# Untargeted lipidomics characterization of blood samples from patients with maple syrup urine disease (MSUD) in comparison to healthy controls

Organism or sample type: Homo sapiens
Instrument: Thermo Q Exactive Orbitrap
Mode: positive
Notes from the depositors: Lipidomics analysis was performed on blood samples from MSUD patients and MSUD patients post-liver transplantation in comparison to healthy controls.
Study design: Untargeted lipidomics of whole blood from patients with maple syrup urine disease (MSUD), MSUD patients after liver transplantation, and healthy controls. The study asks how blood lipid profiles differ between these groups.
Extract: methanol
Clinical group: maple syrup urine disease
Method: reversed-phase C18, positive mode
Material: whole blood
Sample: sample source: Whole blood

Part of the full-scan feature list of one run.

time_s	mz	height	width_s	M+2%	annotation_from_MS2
18	356.8548	8.0e5	5	-
18	572.8301	7.9e5	6	-
18	438.8577	7.0e5	5	-
18	214.8498	6.8e5	9	-
18	668.8084	6.8e5	6	-
18	588.8039	6.6e5	6	-
18	652.8350	6.2e5	6	-
18	290.8831	6.2e5	6	-
18	546.9548	5.9e5	6	-
18	504.8032	5.4e5	6	-
18	324.9070	5.3e5	6	-
18	454.8317	5.3e5	5	-
18	336.8895	5.1e5	6	-
18	742.9078	4.8e5	5	-
18	618.8370	4.8e5	4	-
18	670.8090	4.7e5	6	-
18	520.8609	4.7e5	4	-
18	536.8346	4.7e5	5	-
18	750.8115	4.6e5	6	-
18	634.8113	4.5e5	5	-
18	392.8315	4.5e5	7	-
18	422.8837	4.4e5	4	-
18	144.9273	4.3e5	5	-
18	506.8008	4.3e5	6	-
18	320.9157	4.2e5	7	-
18	724.8002	4.2e5	5	-
18	552.8085	4.2e5	4	-
18	180.9661	3.9e5	4	-
18	602.7795	3.9e5	6	-
18	636.8607	3.8e5	6	-
18	372.8287	3.7e5	5	-
18	716.8142	3.7e5	4	-
18	768.7848	3.7e5	5	-
18	162.8993	3.6e5	5	-
18	238.9131	3.4e5	5	-
18	516.8693	3.4e5	5	-
18	686.7825	3.3e5	6	-
18	294.8547	3.2e5	7	-
18	840.8843	3.2e5	5	-
18	418.8922	3.1e5	6	-
18	342.8787	3.1e5	6	-
18	732.7873	2.9e5	5	-
18	734.8374	2.9e5	5	-
18	406.8263	2.9e5	6	-
18	650.7848	2.8e5	5	-
18	411.2958	2.8e5	6	-
18	858.8570	2.7e5	6	-
18	848.7884	2.6e5	5	-
18	454.8890	2.6e5	4	-
18	864.7620	2.6e5	5	-
18	526.9123	2.5e5	6	-
18	470.8630	2.5e5	5	-
18	358.8526	2.5e5	5	-
18	636.8096	2.5e5	5	-
18	602.8636	2.4e5	5	-
19	512.8737	5.9e6	7	36
19	610.8502	3.6e6	7	47
19	528.8475	2.4e6	7	45
19	692.8528	2.2e6	6	49
19	626.8241	1.5e6	6	54
19	708.8265	1.4e6	6	57
19	774.8554	1.2e6	7	56
19	758.8817	8.9e5	7	44
19	872.8323	6.4e5	5	-
19	806.8027	5.9e5	5	-
19	644.9313	5.5e5	7	-
19	856.8583	4.8e5	6	-
19	888.8061	4.7e5	6	-
19	808.8018	3.8e5	5	-
19	376.8576	3.6e5	7	-
19	874.8309	3.5e5	6	-
19	614.8469	3.1e5	5	-
19	302.9043	3.0e5	9	-
19	890.8052	2.9e5	6	-
19	954.8349	2.9e5	6	-
19	598.8727	2.6e5	6	-
19	986.7837	2.6e5	5	-
19	904.7796	2.5e5	5	-
19	970.8090	2.5e5	6	-
19	490.8080	2.5e5	5	-
20	223.0243	3.6e5	10	-
25	409.2709	4.9e5	25	-
25	147.1127	3.0e5	25	-
28	286.1433	2.0e6	5	-	Piperine, C17H19NO3 [M+H]+
28	324.0992	1.3e6	5	7
30	453.1665	3.1e7	8	6
30	233.0784	3.0e5	30	9
32	415.2109	5.8e6	12	4
32	473.2640	3.5e6	6	5
32	432.2375	3.2e6	6	5
32	867.3697	2.8e6	6	21
32	502.3155	8.9e5	6	6
32	437.1930	3.9e5	10	-
32	488.2998	3.8e5	6	-
32	225.1082	3.5e5	65	-
32	460.2683	2.9e5	6	-
33	165.0509	3.4e5	58	15
34	184.0817	4.4e5	87	-
34	244.1392	3.5e5	127	12
35	387.1926	5.1e5	7	-
